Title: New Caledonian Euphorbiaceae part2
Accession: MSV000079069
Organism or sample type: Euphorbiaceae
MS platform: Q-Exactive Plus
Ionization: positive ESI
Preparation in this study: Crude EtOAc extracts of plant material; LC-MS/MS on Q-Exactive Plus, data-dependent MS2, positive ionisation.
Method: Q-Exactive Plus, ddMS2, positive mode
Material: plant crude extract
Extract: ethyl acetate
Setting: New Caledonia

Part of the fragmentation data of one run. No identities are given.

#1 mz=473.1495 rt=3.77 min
106.0781	95
121.1016	61
216.0591	199
217.1230	130
244.0544	87
254.0746	123
266.0755	162
267.0797	54
268.0905	567
269.0945	111
270.1066	441
282.1062	270
285.0204	762
286.0262	148
296.0857	999
297.0883	211
310.1013	62
312.0806	125
314.0962	222
325.0885	136
327.0677	112
327.1045	106
340.1120	159
353.0840	158
368.1070	680
369.1104	131
371.0944	110
372.1005	469
386.1178	585
387.1203	52
389.1059	53
390.1163	56
400.0935	60
404.1286	207
412.1194	239
430.1270	50

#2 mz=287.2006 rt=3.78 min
57.0705	234
67.0549	295
69.0704	269
81.0704	295
83.0859	238
93.0703	507
95.0860	429
105.0703	365
107.0858	839
109.1014	363
119.0857	960
121.1013	743
123.1170	249
125.0962	208
131.0854	445
133.1011	665
135.1168	377
143.0855	213
145.1009	499
147.1166	287
157.1008	575
159.1168	445
161.0295	420
161.0962	208
161.1326	279
171.1166	683
173.1326	432
179.1062	184
185.1327	438
199.1484	306
213.1630	239
225.1633	184
227.1796	722
241.1943	274
269.1890	316
287.2000	999

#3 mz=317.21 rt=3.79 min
55.0550	724
57.0706	512
69.0704	317
81.0704	390
83.0860	990
93.0704	378
95.0857	671
105.0703	519
107.0859	751
109.1014	744
119.0858	679
121.1014	601
131.0854	594
133.1009	470
135.0804	818
143.0852	508
145.1013	740
149.0959	646
157.1013	679
159.1168	762
161.0957	498
163.1124	342
169.1010	460
171.1166	535
173.1326	451
175.1116	548
183.1165	681
185.1332	331
187.1120	394
197.1325	501
211.1472	320
239.1793	702
257.1899	735
281.1899	505
299.2005	955
317.2108	999

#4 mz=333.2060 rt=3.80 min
69.0704	189
81.0703	222
93.0703	451
95.0856	204
105.0702	320
107.0857	645
109.1013	302
119.0857	999
121.1013	590
123.0806	220
131.0855	244
133.1010	448
135.0806	390
135.1167	235
137.0962	231
145.1007	301
147.0803	763
149.0960	749
157.1011	278
159.1168	259
161.0962	431
163.1114	367
165.0912	687
171.1167	339
173.1322	267
175.1120	258
177.0904	171
179.1068	239
185.1322	179
227.1799	210
237.1634	225
255.1740	428
269.1892	319
279.1736	182
287.1996	177
297.1838	232

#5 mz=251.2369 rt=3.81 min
55.0549	199
57.0706	127
67.0548	409
69.0705	494
79.0549	60
81.0703	972
83.0497	63
83.0860	370
93.0703	84
95.0858	999
96.0892	66
97.0650	68
97.1014	329
107.0856	133
109.1013	462
111.1171	109
121.1012	186
123.1171	204
133.1006	56
135.1169	187
137.1325	122
147.1172	86
149.1325	109
163.1481	73
204.9282	63
251.2358	211

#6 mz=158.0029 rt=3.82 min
55.9351	268
72.9377	42
74.9380	62
76.9334	40
78.9975	196
88.9688	51
90.9481	66
97.0079	260
106.9922	999
107.9506	63
114.9716	48
115.9642	167
117.9596	132
125.0025	919
128.9507	390
135.9453	196
146.9612	97
153.9557	54

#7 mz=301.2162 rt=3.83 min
69.0340	430
93.0701	198
95.0858	236
105.0700	219
107.0858	264
109.1014	170
111.0804	263
119.0856	295
121.1013	243
129.0699	221
131.0854	525
133.1012	490
137.0958	436
143.0852	239
145.1010	273
147.1167	192
149.0960	238
157.1008	264
159.1165	395
161.1322	225
171.1166	546
173.1324	244
183.1166	288
185.1325	233
189.1271	638
199.1484	199
213.1632	174
223.1475	164
225.1631	165
241.1590	168
241.1947	461
257.1896	366
259.1694	183
265.1942	174
283.2051	513
301.2153	999

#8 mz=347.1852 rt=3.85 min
93.0703	226
105.0701	199
107.0858	153
109.1012	157
117.0700	123
119.0856	264
121.0648	120
121.1013	999
131.0855	173
133.1011	181
137.0961	200
145.0644	107
147.0803	136
157.1010	149
163.0755	204
165.0909	567
173.0961	102
177.0908	289
183.1170	117
195.1173	143
197.1321	100
199.1118	125
223.1478	462
225.1634	158
227.1056	122
237.1635	326
241.1590	203
255.1745	152
265.1590	238
269.1527	315
283.1690	787
284.1724	128
287.1635	255
301.1782	186
311.1624	145
329.1741	137

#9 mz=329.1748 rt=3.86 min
93.0704	430
105.0702	295
107.0857	344
109.1016	381
117.0699	242
119.0859	372
121.1010	610
131.0856	353
133.1010	231
137.0963	302
143.0854	353
145.0649	347
145.1012	225
157.1009	447
159.1159	216
165.0908	225
169.1009	244
171.1169	220
183.1168	250
185.0963	208
189.0909	220
195.1170	347
199.1482	143
215.1430	141
223.1486	746
225.1633	297
237.1641	728
239.1789	216
241.1597	433
251.1422	291
255.1741	213
265.1582	624
269.1533	635
283.1688	999
311.1662	202
329.1739	259

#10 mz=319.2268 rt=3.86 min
65.9978	76
67.0548	102
69.0340	58
81.0704	61
93.0702	162
95.0860	63
105.0699	114
107.0857	133
109.1013	60
111.0805	65
119.0854	256
121.1011	119
131.0855	413
133.1010	327
135.1167	104
143.0858	203
145.1009	160
157.1007	135
159.1170	156
161.1326	200
163.1110	120
171.1165	323
173.1322	122
175.1109	53
185.1322	157
187.1479	144
189.1272	999
190.1297	101
199.1475	61
213.1633	142
239.1796	52
241.1953	52
255.2100	57
257.1902	58
283.2045	240
301.2152	296

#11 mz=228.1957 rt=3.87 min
55.0549	171
57.0704	54
65.9331	43
67.0548	326
69.0704	232
71.0496	42
79.0545	47
81.0703	504
83.0860	409
85.0651	60
91.0546	43
93.0702	118
95.0859	999
96.0891	52
97.0651	59
97.1015	263
98.9755	78
105.0699	65
107.0857	111
109.1013	597
110.1046	47
111.0804	73
119.0856	120
121.1012	71
123.1168	112
133.1012	145
137.0962	51
142.9503	44
147.1167	82
149.1324	44
151.1481	41
159.1167	54
175.1480	189
212.0643	42

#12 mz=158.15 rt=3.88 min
55.9351	291
57.0705	56
72.9377	54
78.9975	197
88.9689	62
90.9481	58
97.0079	241
102.0916	217
106.9922	999
107.9506	63
114.9716	51
117.9349	44
117.9596	117
125.0026	857
128.9508	421
135.9453	200
146.9613	89
153.9558	52
158.1538	470

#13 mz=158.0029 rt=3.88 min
55.9351	248
57.0705	77
74.9381	56
78.9975	197
88.9688	44
90.9481	51
97.0079	211
102.0916	329
106.9922	999
107.9506	54
114.9716	42
115.9642	144
117.9350	42
117.9596	109
125.0026	719
128.9508	356
135.9453	181
146.9612	70
153.9557	41

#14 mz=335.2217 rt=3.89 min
81.0703	234
93.0700	324
95.0858	336
105.0699	453
107.0857	776
109.1014	360
119.0855	858
121.1014	463
123.0805	210
123.1172	175
133.1011	583
135.0805	308
135.1169	272
137.0962	256
143.0855	101
145.1009	295
147.0805	234
147.1167	296
149.0963	250
151.0753	304
151.1121	111
159.1166	278
161.0959	314
165.0909	999
171.1168	216
173.1320	186
177.0910	178
179.1063	287
183.1167	211
185.1329	111
197.1323	105
199.1110	107
239.1791	228
257.1891	219
293.2105	169
299.2001	205

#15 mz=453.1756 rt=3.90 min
55.0549	82
63.9616	40
83.0496	161
111.0443	226
127.0754	87
149.0232	314
155.0702	914
156.0735	58
193.0495	999
194.0529	79
237.0756	312
255.0862	142
281.1017	243
409.1496	43

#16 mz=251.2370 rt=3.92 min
55.0549	237
57.0705	105
67.0549	383
69.0705	425
71.0860	76
81.0703	999
83.0497	64
83.0860	416
85.0650	83
93.0701	114
95.0858	975
97.1015	264
107.0859	152
109.1014	443
111.1170	102
121.1013	140
123.1169	161
135.1166	124
137.1324	118
149.1327	122
204.9281	75
233.1525	48
233.2258	77
251.2370	164

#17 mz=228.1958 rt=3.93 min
55.0549	194
57.0705	63
67.0548	289
69.0704	226
71.0496	51
81.0703	422
83.0860	393
85.0653	79
91.0546	47
93.0701	113
95.0858	999
96.0892	52
97.0651	112
97.1015	214
105.0700	42
107.0856	73
109.1014	521
111.0805	61
119.0856	130
123.1167	65
125.0960	43
133.1011	137
142.9504	49
147.1166	62
151.1478	49
175.1478	195

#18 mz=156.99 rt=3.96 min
74.9381	177
78.9975	148
92.9485	56
95.0495	45
97.0080	285
102.0917	89
106.9922	905
115.9643	604
125.0026	999
133.9747	110

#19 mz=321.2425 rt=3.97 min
55.0549	218
81.0704	193
83.0860	378
93.0702	215
95.0858	395
105.0702	234
107.0858	236
109.1014	829
117.0699	221
119.0857	321
121.1013	314
123.1171	165
127.1118	454
131.0854	516
133.1012	272
135.1167	415
143.0854	166
145.1012	357
147.1166	218
149.1322	142
159.1167	474
171.1164	186
173.1325	624
175.1480	197
185.1325	179
187.1479	201
191.1430	156
197.1324	150
201.1640	191
215.1430	238
227.1794	271
229.1946	190
267.2107	540
285.2209	999
286.2238	159
303.2314	288

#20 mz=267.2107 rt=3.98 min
67.0549	44
69.0704	39
79.0546	37
81.0704	109
93.0702	52
95.0859	188
105.0701	58
107.0856	58
109.1015	133
119.0856	95
121.1014	67
123.1171	37
129.0702	48
131.0858	62
133.1012	111
135.1169	48
141.0701	31
143.0856	42
145.1012	132
147.1168	35
155.0856	66
157.1011	102
159.1168	238
161.1323	32
169.1011	80
171.1167	170
173.1323	111
183.1167	137
185.1325	113
187.1479	56
197.1325	231
199.1480	38
211.1480	230
225.1637	155
239.1791	71
267.2105	999

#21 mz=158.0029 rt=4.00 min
55.9351	255
74.9381	56
76.9335	43
78.9975	209
88.9688	46
90.9481	58
97.0079	219
102.0916	80
106.9922	999
107.9506	54
114.9716	42
115.9642	173
117.9596	123
125.0026	779
128.9508	358
135.9453	171
146.9612	74
153.9557	44

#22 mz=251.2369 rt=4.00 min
55.0549	216
57.0706	144
67.0549	333
69.0704	443
71.0499	80
71.0862	41
81.0703	858
83.0860	448
93.0703	106
95.0858	999
96.0891	56
97.0653	66
97.1015	308
107.0857	171
109.1013	480
111.1173	67
121.1014	174
123.1170	237
135.1165	183
137.1330	110
147.1167	64
149.1329	94
151.1479	63
179.0916	55
233.2269	105
251.2373	176

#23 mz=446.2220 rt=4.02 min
84.9603	430
359.1904	57
387.1845	276
388.1877	52
405.1953	663
406.1984	107
423.2059	999
424.2098	180
441.2162	49

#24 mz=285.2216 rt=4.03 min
81.0704	110
93.0705	82
95.0860	259
105.0704	100
107.0859	88
109.1015	328
117.0701	164
119.0857	113
121.1014	147
131.0856	271
133.1013	140
135.1169	130
143.0854	221
145.1012	130
157.1009	174
159.1169	128
161.1323	91
169.1015	98
171.1168	186
173.1327	147
183.1167	129
185.1327	122
187.1480	113
197.1324	156
201.1639	97
211.1483	110
215.1430	95
225.1637	123
227.1794	415
229.1589	191
229.1939	82
239.1795	218
243.1741	96
257.2273	87
267.2106	361
285.2210	999

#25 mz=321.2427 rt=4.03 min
55.0549	157
81.0703	155
83.0861	254
95.0859	348
105.0702	139
107.0859	127
109.1015	462
117.0700	159
119.0857	134
121.1013	123
123.1172	119
127.1119	200
131.0855	242
133.1013	192
143.0851	117
145.1010	245
147.1171	158
157.1006	166
159.1168	359
171.1165	154
173.1324	464
185.1323	267
187.1482	155
191.1433	262
199.1477	130
201.1637	337
203.1431	470
215.1429	189
227.1793	280
229.1589	119
239.1779	146
257.2264	214
267.2107	353
285.2210	999
286.2241	146
303.2314	246

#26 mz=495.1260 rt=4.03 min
58.9549	28
95.0863	29
109.1008	34
115.9546	30
119.9540	33
125.1637	36
141.0675	29
155.8217	30
253.0716	32
324.1697	38
467.3018	37
495.1261	999

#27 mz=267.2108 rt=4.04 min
67.0549	60
69.0704	34
79.0548	32
81.0705	112
93.0703	53
95.0860	218
105.0701	45
107.0858	50
109.1015	234
119.0857	129
121.1013	41
123.1173	43
131.0856	53
133.1014	72
135.1166	35
141.0699	80
143.0856	46
145.1012	338
147.1171	43
155.0855	114
157.1013	140
159.1170	195
169.1010	101
171.1168	229
173.1326	105
183.1170	153
185.1327	128
187.1482	65
197.1325	259
198.1364	35
199.1482	34
211.1481	250
212.1522	35
225.1636	162
239.1795	83
267.2107	999

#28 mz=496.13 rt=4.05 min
63.9272	999
67.0546	55
193.0482	76
414.8582	53
456.9855	50
496.1314	612

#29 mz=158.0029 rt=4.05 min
55.9351	234
74.9381	65
76.9335	41
78.9975	193
88.9688	46
90.9481	50
97.0080	220
102.0917	75
106.9923	999
107.9508	52
114.9717	40
115.9643	193
117.9597	147
125.0027	748
128.9509	323
135.9454	169
146.9613	67
153.9558	40

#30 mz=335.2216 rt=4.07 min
81.0703	193
93.0703	216
95.0859	158
105.0701	358
107.0859	391
109.1014	252
119.0856	607
121.1013	312
123.0807	78
123.1168	146
131.0856	111
133.1012	371
135.0804	138
135.1170	150
145.1012	127
147.0804	171
147.1166	156
149.0960	126
151.0752	85
157.1009	96
159.1167	196
161.0960	154
165.0910	999
169.1011	100
171.1171	110
173.1324	103
177.0911	102
179.1065	150
183.1169	135
185.1317	86
197.1323	158
211.1479	78
239.1790	242
253.1948	70
257.1898	219
299.2001	142

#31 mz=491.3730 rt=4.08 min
69.0704	77
81.0701	104
93.0702	70
95.0859	152
105.0705	70
107.0859	150
109.1014	235
119.0855	201
121.1013	327
123.1168	110
127.1118	68
133.1011	239
135.1166	212
145.1012	307
147.1166	205
149.0956	82
159.1166	111
161.1322	223
163.1114	91
175.1477	75
177.1641	77
187.1480	476
189.1638	199
203.1790	96
205.1579	162
243.1740	43
251.1639	999
252.1662	135
401.3074	44
491.3731	295

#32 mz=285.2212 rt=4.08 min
81.0703	109
93.0701	102
95.0858	265
105.0702	89
107.0859	135
109.1014	329
117.0699	125
119.0856	145
121.1012	172
131.0855	283
133.1011	157
135.1167	155
143.0853	193
145.1010	158
147.1169	107
157.1012	168
159.1165	124
161.1320	100
169.1009	83
171.1164	160
173.1323	162
183.1163	153
185.1323	150
187.1481	108
197.1322	162
201.1637	107
211.1476	156
225.1632	109
227.1793	368
229.1584	170
229.1946	101
239.1789	252
243.1746	92
257.2260	119
267.2105	351
285.2209	999

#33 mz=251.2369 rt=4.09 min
55.0549	202
57.0706	132
67.0548	336
69.0704	444
71.0861	77
79.0548	61
81.0704	954
83.0860	399
93.0704	114
95.0859	999
96.0892	64
97.0652	59
97.1015	299
107.0858	149
109.1014	452
111.1170	89
121.1012	188
123.1171	197
135.1170	156
137.1326	101
149.1322	112
151.1478	59
204.9283	86
233.2264	77
251.2364	191

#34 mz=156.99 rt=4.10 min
74.9380	178
78.9975	167
92.9484	53
97.0079	301
106.9921	925
115.9642	585
125.0025	999
133.9745	100

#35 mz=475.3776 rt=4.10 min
79.0547	41
81.0703	210
93.0701	49
95.0858	276
105.0700	154
107.0856	210
109.1015	298
119.0856	152
121.1012	999
122.1041	45
123.0803	48
123.1168	595
127.1116	127
133.1013	203
135.1167	229
139.1118	48
145.1012	110
147.1165	377
149.1326	222
151.1109	42
159.1166	107
161.1324	106
163.1481	58
165.1270	126
173.1321	59
175.1474	124
187.1481	140
189.1637	136
203.1414	41
215.1790	41
217.1588	57
252.1664	53

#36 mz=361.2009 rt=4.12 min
81.0702	153
93.0703	491
105.0700	193
107.0857	422
131.0852	232
133.0645	162
133.1011	166
143.0853	140
145.1009	165
147.0804	141
157.1009	417
171.1169	339
173.0959	378
175.1116	168
185.0957	192
187.1479	142
191.1064	153
195.1169	169
197.1323	158
199.1116	549
199.1468	243
213.1282	290
213.1632	305
215.1425	244
219.1015	447
223.1478	344
237.1634	159
241.1583	999
255.1741	469
259.1684	150
265.1585	251
269.1522	153
273.1852	191
283.1688	843
301.1795	849
311.1629	199

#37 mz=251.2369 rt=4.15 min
55.0548	200
57.0706	127
67.0548	361
69.0704	435
79.0547	79
81.0703	846
83.0495	67
83.0860	429
93.0703	125
95.0858	999
96.0892	67
97.0650	56
97.1014	307
107.0856	168
109.1013	478
111.1171	95
121.1011	172
123.1169	223
135.1165	182
137.1320	108
145.1006	53
149.1327	101
204.9282	67
233.2257	121
251.2368	190

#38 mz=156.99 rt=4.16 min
74.9380	167
78.9975	154
92.9484	50
97.0079	300
106.9922	878
115.9642	578
125.0025	999
133.9745	95

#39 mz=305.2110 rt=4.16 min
56.9654	99
69.0704	84
81.0706	89
83.0860	44
91.0546	127
93.0701	43
95.0859	123
105.0702	116
107.0858	123
109.1012	91
117.0700	999
118.0732	49
119.0856	109
121.1009	53
131.0851	156
133.1013	44
135.1166	49
145.1010	40
147.1164	46
157.1013	88
159.1169	96
171.1168	50
173.1331	52
187.1482	311
199.1478	46
227.1801	93
286.2239	45
287.1998	111

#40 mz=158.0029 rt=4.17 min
55.9351	219
74.9380	68
76.9334	43
78.9975	185
90.9481	54
97.0079	234
102.0915	44
106.9921	999
107.9506	45
115.9642	190
117.9596	142
125.0025	850
128.9507	318
135.9452	154
146.9611	70
153.9556	44
